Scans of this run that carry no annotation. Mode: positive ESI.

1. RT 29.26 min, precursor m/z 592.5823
m/z	intensità
591.4822	0.02
591.5698	0.25
592.4032	0.01
592.4355	0.01
592.4935	0.06
592.5819	1.00

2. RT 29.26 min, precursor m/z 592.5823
m/z	intensità
575.4729	1.00

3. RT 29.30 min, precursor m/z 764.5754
m/z	intensità
311.0246	0.07
483.5009	0.07
497.3730	0.09
535.4695	0.09
549.6221	0.07
555.4810	0.10
651.6757	0.13
662.6418	0.08
665.2820	0.11
679.6707	0.13
680.7117	0.08
693.3979	0.15
694.6790	0.11
703.8049	0.12
704.7709	0.24
706.7639	0.11
707.7378	0.16
718.0209	0.08
718.8615	0.08
720.8921	0.08
722.8945	0.07
728.7142	0.12
732.0053	0.10
736.8503	0.09
745.7346	0.67
746.7428	1.00
747.7624	0.18
748.6740	0.07

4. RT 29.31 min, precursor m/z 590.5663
m/z	intensità
133.0862	0.02
165.0907	0.01
177.1127	0.01
247.2058	0.01
291.2320	0.02
590.5660	1.00

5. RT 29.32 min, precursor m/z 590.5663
m/z	intensità
291.1827	0.07
447.3381	0.05
571.9185	0.05
572.7440	0.16
573.4177	1.00

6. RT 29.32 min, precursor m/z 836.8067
m/z	intensità
92.9738	0.30
95.0855	0.56
109.1010	1.00
118.8989	0.32
121.1018	0.44
123.1165	0.83
129.9063	0.33
163.1482	0.51
175.1490	0.37
184.0735	0.56
230.8126	0.33
241.9530	0.33
290.1685	0.31
334.3429	0.35
342.6629	0.35
368.0180	0.34
396.0470	0.35
407.0990	0.36
454.0049	0.36
484.0066	0.34
513.0327	0.33
618.9042	0.37
639.9702	0.36
734.9860	0.31
810.1425	0.39
819.7996	0.39
828.2132	0.34

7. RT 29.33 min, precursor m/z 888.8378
m/z	intensità
97.1013	0.07
100.0531	0.05
109.1017	0.05
184.0728	0.05
191.8100	0.05
195.8939	0.05
264.7819	0.05
271.1387	0.05
324.0834	0.09
326.7903	0.05
365.0720	0.05
397.2435	0.05
438.8446	0.05
455.2079	0.04
556.3898	0.05
706.8102	0.05
888.8250	1.00

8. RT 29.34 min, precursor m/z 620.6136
m/z	intensità
619.5145	0.03
619.6014	0.44
620.4202	0.01
620.4601	0.01
620.5217	0.08
620.6126	1.00

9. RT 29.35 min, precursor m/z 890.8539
m/z	intensità
104.9158	0.04
109.1017	0.05
123.1176	0.09
124.8823	0.06
144.1542	0.05
172.8971	0.06
312.3315	0.04
324.0943	0.05
346.3885	0.04
385.9390	0.05
404.8317	0.05
532.7299	0.06
633.6733	0.05
732.6468	0.06
890.8453	1.00

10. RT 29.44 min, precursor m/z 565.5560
m/z	intensità
113.1166	0.19
123.1580	0.18
125.0872	0.06
127.1560	0.31
141.1522	0.38
155.0669	0.42
169.2003	0.40
179.1569	0.06
193.2091	0.06
197.2203	0.24
225.1781	0.17
235.2409	0.04
239.2976	0.19
253.1837	0.43
281.2102	0.46
291.2971	0.61
297.2899	0.59
309.3175	1.00
327.3971	0.05
453.4661	0.04
467.4648	0.08
477.4908	0.05
481.5216	0.04
483.1992	0.04
495.4707	0.05
509.3776	0.07
547.5195	0.31
548.3742	0.08

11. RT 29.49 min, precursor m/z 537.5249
m/z	intensità
113.0263	0.13
123.1423	0.12
141.1245	0.12
155.1664	0.17
169.1662	0.22
193.1871	0.10
225.1808	0.29
239.2354	0.16
245.2920	0.07
263.2777	0.38
281.2756	1.00
282.2487	0.12
297.3428	0.42
327.3324	0.07
329.3254	0.10
331.3278	0.07
369.3551	0.07
399.3841	0.09
425.4370	0.13
439.3822	0.13
453.4422	0.16
467.2745	0.18
479.3280	0.09
481.3806	0.09
491.5484	0.08
504.2395	0.07
519.5546	0.59
520.2808	0.12

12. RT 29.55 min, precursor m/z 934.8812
m/z	intensità
95.0855	0.03
139.8799	0.03
186.9812	0.03
195.1274	0.03
222.1506	0.03
229.1518	0.03
291.7296	0.03
312.9242	0.03
325.9962	0.03
401.3679	0.03
416.2570	0.03
436.2817	0.03
447.0721	0.03
500.8967	0.03
505.5132	0.03
517.7087	0.03
548.1548	0.03
562.3975	0.03
580.6052	0.03
623.8174	0.03
635.6005	0.05
661.6146	0.11
675.3682	0.03
687.7460	0.03
702.3824	0.03
819.0425	0.03
859.6264	0.03
934.8740	1.00

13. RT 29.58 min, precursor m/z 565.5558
m/z	intensità
123.1444	0.15
127.0943	0.16
137.1788	0.10
141.1839	0.19
169.1661	0.20
197.1362	0.11
239.2314	0.12
253.2958	0.29
257.2325	0.10
281.2932	0.67
285.2958	0.14
299.2595	0.21
325.3849	0.11
327.3941	0.36
357.3411	0.14
369.4567	0.11
411.3908	0.12
425.4672	0.14
439.6859	0.14
469.4500	0.20
477.5529	0.13
495.5963	0.13
507.3948	0.15
509.5365	0.13
519.5037	0.15
546.7112	0.13
547.5130	1.00
548.4590	0.19

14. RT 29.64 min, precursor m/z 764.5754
m/z	intensità
342.2884	0.06
367.3623	0.07
371.3484	0.07
555.3730	0.10
597.5005	0.12
610.6185	0.08
623.5816	0.14
653.5848	0.06
663.6838	0.14
666.8003	0.10
668.6394	0.07
679.8489	0.06
680.8596	0.07
693.7631	0.12
694.7481	0.13
703.6509	0.10
704.6672	0.25
717.9539	0.07
721.7045	0.10
728.5032	0.08
729.7463	0.11
731.6509	0.06
732.6829	0.08
744.7698	0.06
745.8076	0.85
746.7321	1.00
747.6534	0.10
749.8056	0.06

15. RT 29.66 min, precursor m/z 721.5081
m/z	intensità
97.1019	0.06
144.1076	0.06
171.8707	0.07
184.0737	1.00
185.0780	0.13
189.8686	0.06
324.0687	0.06
350.2039	0.06
358.2950	0.06
402.1487	0.07
421.0306	0.07
632.1768	0.08

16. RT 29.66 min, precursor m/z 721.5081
m/z	intensità
184.0680	0.47
364.4032	0.12
609.7452	0.12
623.7263	0.14
637.1619	0.11
661.5119	0.28
663.8054	0.11
665.8906	0.13
675.7626	0.28
677.6664	0.11
678.8601	0.13
685.8081	0.19
702.8813	0.53
703.8118	1.00

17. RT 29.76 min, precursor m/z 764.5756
m/z	intensità
102.1278	1.00
184.0734	0.32
207.2085	0.10
211.0795	0.10
372.4142	0.10
412.3240	0.11
418.3036	0.11
512.9807	0.12
540.1420	0.11
597.1934	0.11
683.7485	0.16

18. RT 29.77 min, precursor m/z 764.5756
m/z	intensità
184.0340	0.07
191.1303	0.06
247.2477	0.06
394.6697	0.06
420.2865	0.07
504.4050	0.06
534.5098	0.07
576.1613	0.08
584.2950	0.09
596.6649	0.06
597.6439	0.08
623.5256	0.10
633.2922	0.06
652.5974	0.09
666.7819	0.06
679.7195	0.07
694.6303	0.07
704.2937	0.20
704.9508	0.10
717.8244	0.16
720.6125	0.10
722.8028	0.07
732.2893	0.17
735.7640	0.07
736.7438	0.06
745.6475	0.42
746.6895	1.00
747.6535	0.15

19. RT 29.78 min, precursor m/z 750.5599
m/z	intensità
104.0596	0.11
152.0501	0.13
159.1553	0.13
184.0737	1.00
185.0765	0.19
191.1123	0.12
193.9690	0.12
216.8066	0.12
245.0303	0.13
247.2430	0.15
278.7708	0.16
293.9613	0.14
324.2129	0.14
328.1659	0.14
435.3456	0.13
452.0430	0.16
635.0396	0.15
732.7322	0.27

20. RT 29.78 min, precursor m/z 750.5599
m/z	intensità
183.9859	0.10
364.2743	0.20
387.3388	0.11
390.3012	0.17
394.4560	0.10
509.7005	0.09
583.7822	0.21
609.6708	0.09
624.4257	0.09
626.6865	0.12
634.5270	0.09
638.0455	0.14
638.7759	0.14
645.6436	0.08
648.8063	0.10
651.6535	0.08
663.4009	0.11
666.8353	0.09
690.5267	0.13
694.7653	0.13
703.7235	0.21
705.8781	0.18
706.6984	0.09
707.5989	0.10
722.8209	0.13
731.7996	0.61
732.7526	1.00
743.2712	0.10

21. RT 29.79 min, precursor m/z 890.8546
m/z	intensità
518.5306	0.03
534.3619	0.03
591.6494	0.04
603.5175	0.02
633.7339	0.03
658.6486	0.03
670.8405	0.03
682.5701	0.03
693.9133	0.02
778.8400	0.02
792.8325	0.06
794.1161	0.03
805.7167	0.04
806.7821	0.04
808.9368	0.02
819.9129	0.04
820.8101	0.03
832.3478	0.03
833.0497	0.04
844.8102	0.05
848.7454	0.04
854.7967	0.02
855.8889	0.03
858.7991	0.02
871.8146	0.04
872.8005	0.25
873.8227	0.16
890.8622	1.00

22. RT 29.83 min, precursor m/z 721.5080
m/z	intensità
99.0648	0.08
107.8573	0.09
135.9722	0.07
156.9894	0.08
164.9073	0.07
167.1179	0.08
169.0800	0.08
172.1675	0.09
184.0739	1.00
185.0763	0.09
225.1180	0.08
301.3706	0.08
315.3923	0.08
375.3693	0.08
471.8934	0.13
555.1794	0.08
568.7609	0.09
574.3479	0.10
574.4340	0.09
663.1618	0.10
679.4410	0.08

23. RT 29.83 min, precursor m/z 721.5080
m/z	intensità
184.0910	0.32
366.3401	0.16
623.5493	0.22
651.2952	0.12
661.5955	0.15
675.7139	0.15
679.7619	0.13
702.7207	0.70
703.6669	1.00

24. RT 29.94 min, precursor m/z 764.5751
m/z	intensità
102.1278	1.00
133.0829	0.12
133.1396	0.12
136.8553	0.11
255.0810	0.13
260.8687	0.13
302.0806	0.13
334.8905	0.17
506.0147	0.13
533.3240	0.13
551.1629	0.13
641.4841	0.14
665.8354	0.18
709.9622	0.12
710.7485	0.14
761.3347	0.15

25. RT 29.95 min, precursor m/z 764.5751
m/z	intensità
177.2104	0.07
378.4548	0.07
402.0175	0.07
607.5602	0.08
623.5459	0.19
626.7557	0.07
638.2456	0.07
652.2545	0.08
663.5351	0.14
666.6686	0.07
675.6612	0.08
692.6167	0.07
693.7629	0.10
694.8767	0.12
698.6613	0.10
703.8702	0.11
704.6492	0.24
706.2196	0.08
707.8306	0.07
717.8073	0.14
718.6562	0.15
728.4977	0.11
729.6710	0.07
734.7751	0.12
735.9791	0.07
745.6657	0.75
746.7183	1.00
747.6737	0.17

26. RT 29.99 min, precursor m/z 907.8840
m/z	intensità
357.4189	0.09
625.6549	0.18
645.8248	0.11
655.6803	0.07
699.7330	0.09
701.7567	0.09
740.8098	0.09
741.7676	0.09
753.7170	0.09
771.9798	0.07
781.9194	0.07
793.8057	0.09
795.8002	0.18
797.8137	0.09
805.9667	0.14
809.8527	0.34
811.6964	0.21
823.9097	0.25
825.9926	0.10
837.8500	0.17
849.7495	0.13
851.8477	0.23
861.9623	0.13
864.1053	0.08
875.9265	0.18
879.9700	0.09
889.8725	1.00
890.8542	0.18

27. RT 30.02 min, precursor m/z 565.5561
m/z	intensità
113.0681	0.08
127.0782	0.08
137.1437	0.11
155.1840	0.13
168.8741	0.08
183.1611	0.09
245.2727	0.08
281.2859	0.53
297.2917	0.12
299.3587	0.17
309.3858	1.00
327.3940	0.29
329.3275	0.12
357.4110	0.09
367.3499	0.12
369.4184	0.08
385.3286	0.13
427.3587	0.18
439.4428	0.10
455.4150	0.09
467.4772	0.27
481.4914	0.22
495.5815	0.25
505.2762	0.10
509.5221	0.12
519.4886	0.13
547.4956	0.96
548.4610	0.20

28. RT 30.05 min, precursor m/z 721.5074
m/z	intensità
112.1138	0.12
117.1164	0.10
139.8357	0.11
174.9399	0.11
184.0737	1.00
185.0776	0.20
226.7567	0.11
240.1038	0.12
243.7410	0.13
397.1758	0.16
483.1322	0.11
502.9979	0.12
698.6887	0.12

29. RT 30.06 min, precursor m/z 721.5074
m/z	intensità
184.0409	0.50
611.5587	0.20
623.6882	0.23
665.0999	0.21
675.7006	0.20
702.8019	0.57
703.6584	1.00

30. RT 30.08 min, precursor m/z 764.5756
m/z	intensità
92.9617	0.21
102.1279	1.00
111.9756	0.19
139.1390	0.21
153.1087	0.20
204.1303	0.21
294.8542	0.23
324.0697	0.24
335.0419	0.23
420.8549	0.21
479.7914	0.22
496.2756	0.22
539.0132	0.21
577.3500	0.24
586.8189	0.22
589.4746	0.23
606.4995	0.21
626.4756	0.23
648.1633	0.21
658.2717	0.21
660.8555	0.21
691.6440	0.24
702.4643	0.22
709.2949	0.25

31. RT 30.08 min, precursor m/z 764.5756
m/z	intensità
428.3194	0.10
484.6904	0.06
493.6520	0.13
551.7422	0.07
595.6722	0.09
607.4205	0.06
610.5630	0.07
623.7151	0.07
634.8514	0.07
663.4085	0.14
665.6931	0.12
677.5953	0.07
679.6838	0.09
680.8641	0.12
683.0016	0.05
693.7091	0.07
703.8283	0.14
706.6982	0.07
717.7440	0.05
718.7303	0.16
722.7748	0.09
727.8886	0.05
731.0191	0.06
732.5418	0.05
738.9340	0.06
745.7870	0.83
746.7369	1.00
747.7263	0.10

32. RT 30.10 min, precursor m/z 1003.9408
m/z	intensità
385.2393	0.01
481.5286	0.01
591.5519	0.02
702.6098	0.02
703.6915	0.03
704.8219	0.03
721.6012	0.02
730.5311	0.02
835.8376	0.01
851.8978	0.01
874.0443	0.02
891.9913	0.01
905.9112	0.03
907.9264	0.01
917.9557	0.02
919.0376	0.01
919.9308	0.03
932.9771	0.01
933.9426	0.02
944.0067	0.05
946.0064	0.01
957.9323	0.07
959.8796	0.03
976.0344	0.01
984.8464	0.03
985.9072	0.19
986.8593	0.03
1003.9481	1.00

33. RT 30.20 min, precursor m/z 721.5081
m/z	intensità
100.9557	0.10
123.1160	0.12
126.1570	0.10
184.0733	1.00
185.0781	0.10
192.0059	0.10
201.1805	0.11
276.1600	0.10
324.0739	0.16
361.3780	0.10
414.9755	0.12
430.7974	0.10
547.5754	0.11
609.7587	0.11

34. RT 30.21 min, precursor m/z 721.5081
m/z	intensità
184.0320	0.43
625.6288	0.16
663.5503	0.17
675.7331	0.26
693.4704	0.17
702.6984	0.36
703.6972	1.00

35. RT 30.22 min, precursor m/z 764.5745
m/z	intensità
102.1279	1.00
123.9238	0.14
129.0640	0.17
184.0740	0.15
186.8768	0.13
253.3124	0.14
282.1322	0.15
295.6772	0.14
338.8408	0.16
346.6837	0.17
376.0979	0.14
436.7092	0.14
466.0737	0.16
584.3938	0.17
644.7188	0.13
729.5453	0.16

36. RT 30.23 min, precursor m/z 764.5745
m/z	intensità
288.2019	0.09
392.3340	0.12
423.4807	0.07
427.1306	0.08
469.5511	0.07
507.5599	0.12
556.5075	0.10
558.7621	0.08
578.5751	0.09
589.0511	0.12
594.6248	0.11
596.5549	0.10
609.5138	0.13
649.4354	0.12
652.4950	0.20
653.6935	0.09
654.8633	0.10
665.7629	0.20
679.7413	0.12
693.6074	0.07
704.5386	0.23
705.3683	0.11
717.5261	0.09
729.7422	0.07
731.9147	0.13
745.8737	0.64
746.7011	1.00
747.5629	0.20

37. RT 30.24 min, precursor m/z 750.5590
m/z	intensità
95.0240	0.46
120.0502	0.50
184.0740	1.00
194.7968	0.49
252.2905	0.61
324.0863	0.97
346.7154	0.57
349.0553	0.53
456.3824	0.56
476.3523	0.58
503.5468	0.59
621.3771	0.59
621.4645	0.53
740.0807	0.58

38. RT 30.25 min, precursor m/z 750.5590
m/z	intensità
275.3162	0.11
364.2490	0.11
375.3167	0.11
390.2699	0.12
394.4557	0.17
496.4150	0.10
612.7236	0.10
626.6429	0.18
634.6207	0.13
652.7371	0.13
654.6476	0.13
663.5649	0.27
665.6323	0.14
680.8469	0.15
690.3530	0.23
692.7388	0.13
693.9554	0.12
694.7206	0.10
704.7296	0.25
706.8413	0.16
707.5998	0.37
708.9860	0.13
714.6849	0.11
718.8342	0.18
719.9050	0.13
731.7751	0.45
732.7368	1.00
733.8295	0.18

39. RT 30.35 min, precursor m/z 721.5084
m/z	intensità
151.9633	0.12
184.0736	1.00
185.0785	0.12
233.0790	0.13
257.8158	0.13
282.0092	0.13
300.8296	0.15
324.0856	0.15
417.5022	0.14
451.3898	0.13
551.9460	0.14
636.2604	0.20
647.5459	0.12
659.7220	0.13
674.6382	0.12
685.9977	0.15
687.4505	0.13

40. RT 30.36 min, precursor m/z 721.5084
m/z	intensità
184.1224	0.27
675.7687	0.28
702.6479	0.54
703.7559	1.00

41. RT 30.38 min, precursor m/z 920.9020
m/z	intensità
267.2618	0.07
340.2726	0.07
439.6619	0.07
450.5451	0.06
552.6453	0.06
604.6531	0.08
611.5057	0.10
632.6502	0.08
636.6157	0.07
659.8781	0.08
668.5634	0.08
724.8613	0.08
792.8528	0.06
796.9917	0.07
808.8234	0.13
822.7685	0.17
834.9612	0.18
838.9556	0.11
860.9163	0.17
874.9003	0.21
875.8556	0.07
876.7916	0.07
877.8551	0.10
878.8843	0.06
879.6324	0.11
890.9027	0.07
902.9625	1.00
904.0256	0.16

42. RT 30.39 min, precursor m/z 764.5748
m/z	intensità
92.8724	0.22
102.1277	1.00
122.9568	0.18
184.0723	0.33
215.1617	0.15
215.1798	0.17
242.8049	0.19
250.8575	0.21
333.7629	0.17
342.1478	0.19
348.8297	0.20
418.6830	0.18
664.7219	0.19
707.3957	0.18

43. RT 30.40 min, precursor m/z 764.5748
m/z	intensità
428.3894	0.10
506.4639	0.13
507.3297	0.13
525.6547	0.14
539.5636	0.11
545.5032	0.11
554.8041	0.21
567.5152	0.18
607.5533	0.10
623.7271	0.11
637.6605	0.23
663.4955	0.17
665.8853	0.19
666.6727	0.20
679.6329	0.15
692.8691	0.10
703.8049	0.12
704.6743	0.20
717.7657	0.14
718.6550	0.21
721.6853	0.17
728.8078	0.10
731.7900	0.10
733.9777	0.12
736.8503	0.13
745.7133	0.70
746.7034	1.00
747.7128	0.22

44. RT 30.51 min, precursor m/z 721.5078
m/z	intensità
95.0861	0.12
110.9947	0.11
168.2005	0.13
184.0735	1.00
185.0765	0.13
224.1876	0.12
271.1136	0.13
304.3563	0.11
402.0506	0.14
415.8920	0.12
428.5204	0.13
608.4420	0.12
698.0577	0.14

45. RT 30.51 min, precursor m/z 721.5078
m/z	intensità
183.9978	0.50
555.5480	0.19
661.5842	0.30
702.6213	0.31
703.7438	1.00

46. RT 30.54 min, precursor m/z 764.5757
m/z	intensità
95.1208	0.12
102.1279	1.00
103.0035	0.11
106.9825	0.12
118.1006	0.12
177.8531	0.12
190.8683	0.14
209.0014	0.13
294.3387	0.14
302.9643	0.14
342.8770	0.14
443.4301	0.13
609.7953	0.16
671.7299	0.15
751.2972	0.15

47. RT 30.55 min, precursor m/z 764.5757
m/z	intensità
296.2728	0.09
350.7602	0.10
363.3764	0.13
394.3515	0.22
397.4390	0.09
454.4006	0.09
480.5350	0.11
493.6813	0.09
540.5901	0.09
542.8782	0.09
586.7271	0.11
647.8320	0.12
652.7264	0.18
663.7445	0.15
665.7726	0.08
680.4229	0.08
704.0259	0.13
704.6653	0.28
706.7047	0.17
717.6454	0.22
718.8708	0.24
722.7964	0.10
729.1009	0.10
730.6630	0.09
736.3603	0.11
745.8248	0.44
746.7451	1.00
747.8099	0.23

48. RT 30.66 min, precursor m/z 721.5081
m/z	intensità
103.8582	0.19
109.9952	0.17
110.1236	0.16
126.0090	0.17
134.0058	0.18
166.0535	0.21
184.0730	1.00
225.1130	0.18
281.8656	0.20
346.1180	0.19
347.7451	0.18
350.7081	0.22
382.0722	0.19
393.0267	0.19
432.0785	0.19
583.3312	0.20
585.0458	0.20
667.6305	0.19
711.7279	0.19

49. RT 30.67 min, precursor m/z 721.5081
m/z	intensità
184.1025	0.41
623.7144	0.23
663.5458	0.26
675.7219	0.21
702.9575	0.22
703.7247	1.00

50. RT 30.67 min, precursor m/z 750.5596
m/z	intensità
130.8409	0.48
141.9629	0.58
173.1409	0.50
184.0745	1.00
265.9888	0.53
324.1086	0.57
350.8842	0.60
350.9227	0.58
354.3786	0.61
436.2043	0.57
537.0147	0.62
595.1823	0.58
720.3475	0.55
736.7131	0.57

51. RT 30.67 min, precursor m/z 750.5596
m/z	intensità
421.4074	0.15
652.0269	0.18
652.8195	0.15
663.4584	0.26
690.7988	0.23
692.6542	0.16
705.6317	0.20
707.3840	0.41
731.3809	0.25
732.0308	0.19
732.7253	1.00

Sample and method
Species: Homo sapiens
Mass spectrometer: LTQ Orbitrap Velos
Sample: treatment: viral protein NSP5 C145A mutant plasmid; strain: HEK293T; material: cells; time: 48 h
Dataset: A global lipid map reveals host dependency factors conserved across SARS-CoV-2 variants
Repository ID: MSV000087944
